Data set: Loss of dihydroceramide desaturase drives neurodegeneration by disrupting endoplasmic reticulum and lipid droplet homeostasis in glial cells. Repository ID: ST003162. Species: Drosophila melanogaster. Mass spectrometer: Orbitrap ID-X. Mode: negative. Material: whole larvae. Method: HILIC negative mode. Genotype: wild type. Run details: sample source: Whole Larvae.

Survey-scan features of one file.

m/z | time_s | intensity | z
317.126 | 56 | 1.3e5 | -
523.289 | 57 | 5.3e4 | -
163.097 | 57 | 4.3e4 | -
310.166 | 57 | 3.6e4 | -
496.269 | 57 | 2.9e4 | -
712.492 | 57 | 1.6e5 | -
242.176 | 57 | 1.4e5 | -
202.108 | 57 | 8.7e4 | -
197.107 | 57 | 7.2e4 | -
229.156 | 57 | 5.5e4 | -
95.025 | 57 | 3.6e4 | -
107.025 | 57 | 3.5e4 | -
199.098 | 57 | 3.4e4 | -
229.145 | 57 | 2.4e4 | -
221.155 | 57 | 1.8e4 | -
137.024 | 57 | 1.6e4 | -
131.071 | 58 | 1.3e5 | -
171.103 | 58 | 1.2e5 | -
741.530 | 58 | 4.8e4 | -
174.059 | 58 | 3.3e4 | -
189.113 | 58 | 3.2e4 | -
106.041 | 58 | 2.8e4 | -
541.242 | 58 | 1.9e4 | -
522.286 | 58 | 9.8e4 | -
103.040 | 58 | 7.6e4 | -
171.012 | 58 | 7.5e4 | -
225.193 | 58 | 5.6e4 | -
594.278 | 58 | 5.3e4 | -
717.527 | 58 | 4.8e4 | -
183.103 | 58 | 4.3e4 | -
96.977 | 58 | 3.0e4 | -
243.135 | 58 | 2.6e4 | -
236.093 | 58 | 1.7e4 | -
468.237 | 58 | 1.6e4 | -
118.041 | 58 | 1.4e4 | -
130.095 | 58 | 1.3e4 | -
112.052 | 59 | 9.0e4 | -
157.087 | 59 | 8.8e4 | -
570.278 | 59 | 8.2e4 | -
596.294 | 59 | 7.5e4 | -
172.098 | 59 | 5.9e4 | -
543.260 | 59 | 5.0e4 | -
121.041 | 59 | 4.9e4 | -
130.931 | 59 | 2.5e4 | -
175.093 | 59 | 2.2e4 | -
174.086 | 59 | 2.2e4 | -
183.139 | 59 | 1.8e4 | -
97.041 | 59 | 7.2e4 | -
116.929 | 59 | 6.1e4 | -
172.063 | 59 | 4.1e4 | -
169.123 | 59 | 3.1e4 | -
228.161 | 59 | 2.2e4 | -
109.942 | 59 | 1.9e4 | -
116.072 | 59 | 3.5e4 | -
553.410 | 59 | 2.5e4 | -
255.161 | 59 | 1.3e4 | -
713.497 | 60 | 1.3e5 | -
742.542 | 60 | 1.1e5 | 1
738.510 | 60 | 6.8e4 | 1
632.431 | 60 | 5.1e4 | 1
196.099 | 60 | 3.5e4 | -
202.099 | 60 | 2.5e4 | -
203.129 | 60 | 2.2e4 | -
552.428 | 60 | 2.2e4 | -
684.461 | 60 | 1.7e4 | -
567.427 | 60 | 1.6e5 | 1
716.519 | 60 | 1.6e5 | 1
660.463 | 60 | 1.4e5 | 1
697.292 | 60 | 1.2e5 | -
569.443 | 60 | 6.7e4 | 1
550.413 | 60 | 5.2e4 | 1
536.506 | 60 | 4.7e4 | -
527.432 | 60 | 4.6e4 | 1
695.315 | 60 | 2.5e4 | -
447.063 | 60 | 2.1e4 | -
179.054 | 60 | 2.1e4 | -
371.065 | 60 | 1.8e4 | -
541.413 | 60 | 1.7e4 | -
534.419 | 60 | 1.5e4 | -
564.536 | 60 | 1.5e4 | -
79.391 | 60 | 1.4e4 | -
202.072 | 61 | 1.6e5 | -
740.526 | 61 | 1.4e5 | -
716.526 | 61 | 1.3e5 | 1
525.417 | 61 | 9.0e4 | 1
551.397 | 61 | 3.1e4 | 1
124.040 | 61 | 2.1e4 | -
130.041 | 61 | 2.0e4 | -
160.044 | 61 | 1.7e4 | -
555.425 | 61 | 1.6e4 | -
154.087 | 61 | 1.4e4 | -
169.087 | 61 | 3.1e4 | -
214.145 | 61 | 2.0e4 | -
215.140 | 61 | 1.4e4 | -
173.118 | 62 | 1.2e5 | -
202.067 | 62 | 8.2e4 | -
697.294 | 62 | 8.2e4 | 1
297.047 | 62 | 6.8e4 | -
135.045 | 62 | 5.9e4 | -
593.275 | 62 | 5.3e4 | -
